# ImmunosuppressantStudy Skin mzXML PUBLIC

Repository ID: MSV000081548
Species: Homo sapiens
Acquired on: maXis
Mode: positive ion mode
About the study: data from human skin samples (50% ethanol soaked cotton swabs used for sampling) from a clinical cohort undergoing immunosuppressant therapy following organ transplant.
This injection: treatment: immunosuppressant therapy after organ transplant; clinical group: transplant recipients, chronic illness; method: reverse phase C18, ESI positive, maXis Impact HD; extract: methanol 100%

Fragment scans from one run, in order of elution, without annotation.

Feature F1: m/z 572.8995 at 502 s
strong (>30%): 339.3257
medium (5-30%): 340.3300 341.3280
weak (<5%): 133.0869 177.1128 569.3060

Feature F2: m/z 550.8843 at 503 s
strong (>30%): 339.3249
medium (5-30%): 133.0847 340.3283
weak (<5%): 89.0609 121.0993 137.1309 333.1846 422.2416 525.2954

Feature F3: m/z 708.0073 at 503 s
strong (>30%): 283.2631
medium (5-30%): 284.2659 311.2953

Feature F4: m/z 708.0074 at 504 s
strong (>30%): 283.2626
medium (5-30%): 284.2655
weak (<5%): 311.2946

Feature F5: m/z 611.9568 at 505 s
strong (>30%): 283.2619 311.2929
medium (5-30%): 284.2638 312.2984 411.3580 428.3566 609.4534
weak (<5%): 123.1159 275.1591 313.2730

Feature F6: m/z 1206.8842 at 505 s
strong (>30%): 283.2626 311.2932 1206.8844
medium (5-30%): 284.2659 285.2686 312.2977 313.2990 1201.9268 1202.9275 1203.9303

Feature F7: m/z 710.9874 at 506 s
strong (>30%): 283.2630 710.9883
medium (5-30%): 284.2667 311.2946
weak (<5%): 255.2308 285.2695 377.2151 707.4695

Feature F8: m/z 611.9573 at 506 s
strong (>30%): 283.2628 311.2941
medium (5-30%): 95.0854 147.1151 173.0942 284.2643 312.2975 409.3420 411.3617 609.4302

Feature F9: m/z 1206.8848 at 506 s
strong (>30%): 283.2625 284.2661 311.2940 312.2973 1206.8879
medium (5-30%): 285.2691 313.3028 1201.9308 1202.9385 1203.9275

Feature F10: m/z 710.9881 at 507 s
strong (>30%): 283.2629 710.9875
medium (5-30%): 262.2524 284.2669 311.2945
weak (<5%): 285.2687 377.2133

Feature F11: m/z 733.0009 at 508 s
strong (>30%): 283.2626
medium (5-30%): 133.0848 255.2317 284.2675 311.2947 312.2920 333.1864 377.2148 731.4597 733.0024

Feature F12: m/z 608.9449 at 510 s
strong (>30%): 283.2623 311.2938
medium (5-30%): 115.1119 117.0910 173.1545 283.2269 311.2145 312.2968 369.2549 429.2845

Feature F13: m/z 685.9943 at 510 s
strong (>30%): 283.2628
medium (5-30%): 227.1277 284.2662 311.2944
weak (<5%): 285.2679 312.3006 333.1900

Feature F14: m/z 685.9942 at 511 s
strong (>30%): 283.2624
medium (5-30%): 284.2652 311.2924
weak (<5%): 227.1267 285.2686 377.2133

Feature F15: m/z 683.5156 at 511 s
strong (>30%): 283.2625
medium (5-30%): 284.2660 311.2930
weak (<5%): 95.0869

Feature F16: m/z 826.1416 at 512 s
strong (>30%): 311.2941 312.2973
medium (5-30%): 97.1068 133.0864 177.1099 190.1206 283.2626 313.2995 823.5797 823.7070

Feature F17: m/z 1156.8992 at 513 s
strong (>30%): 283.2631 311.2941
medium (5-30%): 284.2662 312.2972 1156.9004
weak (<5%): 285.2694 313.3009 327.2881

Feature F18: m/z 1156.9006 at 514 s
strong (>30%): 283.2633 311.2946
medium (5-30%): 284.2660 312.2976 1156.8994
weak (<5%): 327.2871

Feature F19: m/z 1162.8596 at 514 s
strong (>30%): 283.2626 311.2939 1162.8619
medium (5-30%): 284.2659 285.2669 312.2970 313.3016 1158.9037 1159.9082
weak (<5%): 314.3099

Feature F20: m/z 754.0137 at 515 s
strong (>30%): 283.2635 311.2933
medium (5-30%): 87.0452 203.1278 284.2661 297.2785 312.2959 475.2877 751.5230 754.0183

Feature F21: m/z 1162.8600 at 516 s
strong (>30%): 283.2623 311.2946 1162.8602
medium (5-30%): 284.2656 285.2708 312.2961 313.3002 1158.9061
weak (<5%): 1159.9086 1160.9235

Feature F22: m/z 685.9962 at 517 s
strong (>30%): 283.2633
medium (5-30%): 284.2663
weak (<5%): 311.2948

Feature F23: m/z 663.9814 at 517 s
strong (>30%): 283.2628
medium (5-30%): 284.2664 311.2927 661.4644
weak (<5%): 377.2161 662.4657

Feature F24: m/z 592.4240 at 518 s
strong (>30%): 283.2617 311.2933 592.4228
medium (5-30%): 183.1014 195.1053 284.2689 311.2523 433.3232 589.4332 590.4025

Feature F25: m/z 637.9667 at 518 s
strong (>30%): 117.0910 139.1107 173.1539 211.0928 225.0713 283.2644 311.2918 411.3606 635.4496 636.4555

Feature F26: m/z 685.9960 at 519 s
strong (>30%): 283.2635
medium (5-30%): 284.2663
weak (<5%): 255.2313 311.2943

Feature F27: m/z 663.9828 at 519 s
strong (>30%): 283.2635
medium (5-30%): 284.2659
weak (<5%): 311.2954

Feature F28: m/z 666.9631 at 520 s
strong (>30%): 283.2633 666.9616
medium (5-30%): 284.2663 311.2944
weak (<5%): 285.2716 333.1877 377.2160

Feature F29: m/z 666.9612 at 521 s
strong (>30%): 283.2631 666.9610
medium (5-30%): 284.2667
weak (<5%): 311.2953 377.2133

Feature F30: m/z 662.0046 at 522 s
strong (>30%): 283.2629
medium (5-30%): 284.2659
